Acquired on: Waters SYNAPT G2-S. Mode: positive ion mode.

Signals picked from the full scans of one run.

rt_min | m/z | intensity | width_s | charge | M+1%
13.13 | 741.301 | 6.8e2 | 5 | - | -
13.13 | 577.252 | 6.2e2 | 6 | - | -
13.13 | 475.163 | 5.3e2 | 5 | - | -
13.13 | 241.268 | 4.9e2 | 9 | - | -
13.14 | 439.208 | 7.3e2 | 7 | 1 | 45
13.14 | 616.248 | 7.2e2 | 12 | - | -
13.15 | 646.823 | 7.0e2 | 15 | - | -
13.15 | 633.285 | 5.8e2 | 6 | - | -
13.15 | 546.207 | 5.3e2 | 4 | - | -
13.15 | 508.234 | 4.9e2 | 6 | - | -
13.16 | 462.199 | 8.2e2 | 9 | - | -
13.16 | 270.140 | 8.2e2 | 16 | - | -
13.16 | 648.284 | 8.1e2 | 10 | - | -
13.16 | 686.183 | 7.9e2 | 5 | - | -
13.16 | 688.271 | 7.8e2 | 4 | - | -
13.16 | 586.242 | 6.9e2 | 19 | - | -
13.16 | 378.158 | 5.9e2 | 21 | - | -
13.16 | 560.217 | 5.9e2 | 6 | - | -
13.16 | 275.099 | 5.7e2 | 11 | - | -
13.17 | 457.151 | 6.4e2 | 8 | - | -
13.17 | 718.330 | 4.9e2 | 13 | - | -
13.17 | 639.319 | 4.9e2 | 5 | - | -
13.17 | 752.221 | 8.0e2 | 24 | - | -
13.17 | 452.198 | 7.9e2 | 18 | - | -
13.17 | 610.804 | 7.1e2 | 19 | 2 | 83
13.18 | 717.856 | 5.2e2 | 16 | - | -
13.18 | 638.299 | 5.1e2 | 6 | - | -
13.20 | 268.296 | 5.5e2 | 6 | - | -
13.20 | 686.199 | 5.3e2 | 5 | - | -
13.21 | 759.198 | 9.6e2 | 3 | - | -
13.21 | 599.228 | 7.5e2 | 10 | - | -
13.21 | 668.338 | 6.7e2 | 7 | - | -
13.21 | 439.213 | 6.6e2 | 17 | - | -
13.21 | 660.236 | 6.0e2 | 19 | - | -
13.21 | 584.294 | 5.9e2 | 3 | - | -
13.21 | 352.208 | 5.1e2 | 26 | - | -
13.21 | 490.150 | 4.9e2 | 9 | - | -
13.21 | 647.298 | 9.8e2 | 3 | - | -
13.21 | 560.222 | 7.2e2 | 8 | - | -
13.21 | 576.259 | 6.5e2 | 7 | - | -
